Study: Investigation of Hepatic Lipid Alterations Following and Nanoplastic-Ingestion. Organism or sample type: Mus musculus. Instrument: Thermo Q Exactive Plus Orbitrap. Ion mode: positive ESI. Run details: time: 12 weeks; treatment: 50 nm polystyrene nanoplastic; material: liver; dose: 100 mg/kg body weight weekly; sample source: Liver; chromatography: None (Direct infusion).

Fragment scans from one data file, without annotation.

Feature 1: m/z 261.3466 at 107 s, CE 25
<mz>57.0707 243.2102 95.0860 243.1739 205.1221 71.0863 89.0603 121.1013 109.1015</mz>
<RelativeIntensity>100.0 44.6 35.9 35.1 34.6 32.5 32.3 30.5 29.5</RelativeIntensity>

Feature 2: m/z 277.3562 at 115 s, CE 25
<mz>221.1170 235.1690 57.0707 161.0960 203.1065 165.0546 133.0648 179.1065 157.0495 175.1116 159.1168 183.1168 219.1378 193.1221 85.0290 259.1691</mz>
<RelativeIntensity>100.0 36.7 34.1 19.7 17.8 16.0 11.1 10.6 9.8 7.8 7.7 6.4 5.1 4.7 4.3 4.2</RelativeIntensity>

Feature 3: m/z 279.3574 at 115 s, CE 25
<mz>149.0233 57.0707 205.0858</mz>
<RelativeIntensity>100.0 13.6 5.1</RelativeIntensity>

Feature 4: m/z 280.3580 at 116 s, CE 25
<mz>149.0233 150.0266 57.0707 206.0891 58.0741 119.0493 168.0371 167.0338 101.0601 205.0858 135.0804</mz>
<RelativeIntensity>100.0 95.9 16.8 8.0 5.3 3.6 3.2 3.0 2.7 2.6 2.3</RelativeIntensity>

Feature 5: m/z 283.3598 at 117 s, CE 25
<mz>89.0602 133.0859 177.1121 107.0706 239.1487 195.1226</mz>
<RelativeIntensity>100.0 59.6 18.0 4.5 3.7 3.5</RelativeIntensity>

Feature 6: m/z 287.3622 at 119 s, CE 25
<mz>111.1171 69.0706 199.1691 150.0549 59.0612 269.2260 106.0655 55.0551 57.0707 83.0861 87.0446 105.0702 71.0863</mz>
<RelativeIntensity>100.0 36.4 13.8 7.1 3.7 3.2 3.0 2.9 2.9 2.7 2.5 2.3 2.0</RelativeIntensity>

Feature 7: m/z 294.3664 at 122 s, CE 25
<mz>221.1171 203.1066 161.0961 57.0708 277.1797 165.0546 175.1118 179.1067</mz>
<RelativeIntensity>100.0 33.2 24.8 16.4 16.2 8.1 4.2 3.6</RelativeIntensity>

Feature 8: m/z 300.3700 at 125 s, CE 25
<mz>283.1750 89.0603 133.0860 177.1121 239.1487 282.2788 195.1227</mz>
<RelativeIntensity>100.0 56.4 38.4 15.5 3.0 2.8 2.7</RelativeIntensity>

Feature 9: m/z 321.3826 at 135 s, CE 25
<mz>321.1307 321.2406 321.3152 321.2063</mz>
<RelativeIntensity>100.0 1.0 0.7 0.6</RelativeIntensity>

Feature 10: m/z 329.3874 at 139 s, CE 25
<mz>143.0161 55.0187 89.0061 115.0214 161.0266 73.0291 57.0707 71.0863</mz>
<RelativeIntensity>100.0 66.0 26.1 24.0 5.2 4.0 3.2 2.4</RelativeIntensity>

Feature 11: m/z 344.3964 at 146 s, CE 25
<mz>327.2010 89.0603 133.0860 177.1121 239.1487 221.1382 283.1749</mz>
<RelativeIntensity>100.0 64.1 46.5 14.0 3.2 3.1 2.5</RelativeIntensity>

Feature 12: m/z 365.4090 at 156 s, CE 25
<mz>365.1570 365.2660</mz>
<RelativeIntensity>100.0 0.6</RelativeIntensity>

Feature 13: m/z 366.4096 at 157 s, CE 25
<mz>199.1328 89.0603 59.0612 133.0648 349.2945 100.1125 331.2110 181.0859 133.0860</mz>
<RelativeIntensity>100.0 65.8 55.8 55.2 52.2 46.7 37.5 35.7 33.2</RelativeIntensity>

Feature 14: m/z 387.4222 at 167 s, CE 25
<mz>105.0702 121.0649 119.0493</mz>
<RelativeIntensity>100.0 7.0 4.1</RelativeIntensity>

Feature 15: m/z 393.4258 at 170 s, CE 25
<mz>109.1015 376.2589 89.0603 59.0612 71.0863 57.0708 150.0267 133.0859 149.0234 81.0705 95.0860 87.0446 155.0103 83.0862 67.0550 123.1170 69.0706 99.0444</mz>
<RelativeIntensity>100.0 85.7 84.4 78.7 53.1 52.5 52.5 48.5 44.5 43.2 42.6 37.2 34.8 31.7 30.5 29.5 27.6 26.8</RelativeIntensity>

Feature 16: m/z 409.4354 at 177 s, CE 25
<mz>409.1828 409.1622</mz>
<RelativeIntensity>100.0 23.3</RelativeIntensity>

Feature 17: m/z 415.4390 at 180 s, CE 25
<mz>119.0857 135.0804</mz>
<RelativeIntensity>100.0 5.7</RelativeIntensity>

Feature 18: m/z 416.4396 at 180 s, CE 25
<mz>119.0857 120.0890 135.0804 136.0838</mz>
<RelativeIntensity>100.0 58.5 5.9 3.6</RelativeIntensity>

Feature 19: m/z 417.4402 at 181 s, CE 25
<mz>119.0857 120.0890 121.0924 135.0804 136.0838 361.1923 59.0612 89.0603</mz>
<RelativeIntensity>100.0 64.8 16.6 5.1 3.3 2.8 2.5 2.3</RelativeIntensity>

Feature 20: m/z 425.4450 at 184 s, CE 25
<mz>425.1357</mz>
<RelativeIntensity>100.0</RelativeIntensity>

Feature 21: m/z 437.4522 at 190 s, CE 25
<mz>303.1200</mz>
<RelativeIntensity>100.0</RelativeIntensity>

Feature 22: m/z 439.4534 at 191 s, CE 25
<mz>327.0776 383.1402 57.0707 253.0703 181.0494 309.1329 207.0650 163.0752 209.0807 161.0596 235.0598 225.0755 179.0702 271.0810 135.0804 181.0857 153.0546 383.2058</mz>
<RelativeIntensity>100.0 66.4 22.1 22.0 16.4 15.8 11.3 10.8 9.5 8.7 7.0 5.5 5.4 5.3 3.4 3.3 3.2 3.1</RelativeIntensity>

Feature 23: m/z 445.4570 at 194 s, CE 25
<mz>59.0612 359.0282 91.0579</mz>
<RelativeIntensity>100.0 3.3 2.5</RelativeIntensity>

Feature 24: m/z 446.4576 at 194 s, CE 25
<mz>59.0612 119.0857 60.0646 89.0603 415.2113 91.0579 135.0805 133.0860 360.0279 430.0889 60.0583</mz>
<RelativeIntensity>100.0 11.9 8.1 4.3 4.3 3.8 3.7 3.4 3.4 2.9 2.7</RelativeIntensity>

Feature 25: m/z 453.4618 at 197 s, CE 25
<mz>453.1672 453.2089</mz>
<RelativeIntensity>100.0 26.7</RelativeIntensity>

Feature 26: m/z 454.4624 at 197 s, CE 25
<mz>313.2734 199.1328 436.2817 89.0603</mz>
<RelativeIntensity>100.0 64.0 41.7 23.2</RelativeIntensity>

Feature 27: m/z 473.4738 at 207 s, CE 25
<mz>59.0612</mz>
<RelativeIntensity>100.0</RelativeIntensity>

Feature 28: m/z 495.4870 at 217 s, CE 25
<mz>327.0776 439.2028 383.1401 57.0707 251.0464</mz>
<RelativeIntensity>100.0 92.3 66.3 28.0 2.0</RelativeIntensity>

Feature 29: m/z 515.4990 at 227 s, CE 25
<mz>143.0161 55.0187 329.2141 89.0061 115.0214 347.2247 161.0266 73.0291 57.0707 71.0862</mz>
<RelativeIntensity>100.0 56.1 50.3 30.8 22.7 7.6 6.6 4.4 3.4 2.4</RelativeIntensity>

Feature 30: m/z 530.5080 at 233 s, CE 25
<mz>439.2686 253.0704 181.0494 513.3421 199.1327 207.0651 163.0752 209.0807 309.1328 235.0599 225.0755 143.0161 161.0596 179.0702 89.0602 55.0187 263.1275 181.0857</mz>
<RelativeIntensity>100.0 61.6 35.8 25.7 24.3 22.5 20.6 18.3 16.3 14.6 13.1 10.3 9.4 9.1 8.5 7.1 6.7 6.5</RelativeIntensity>
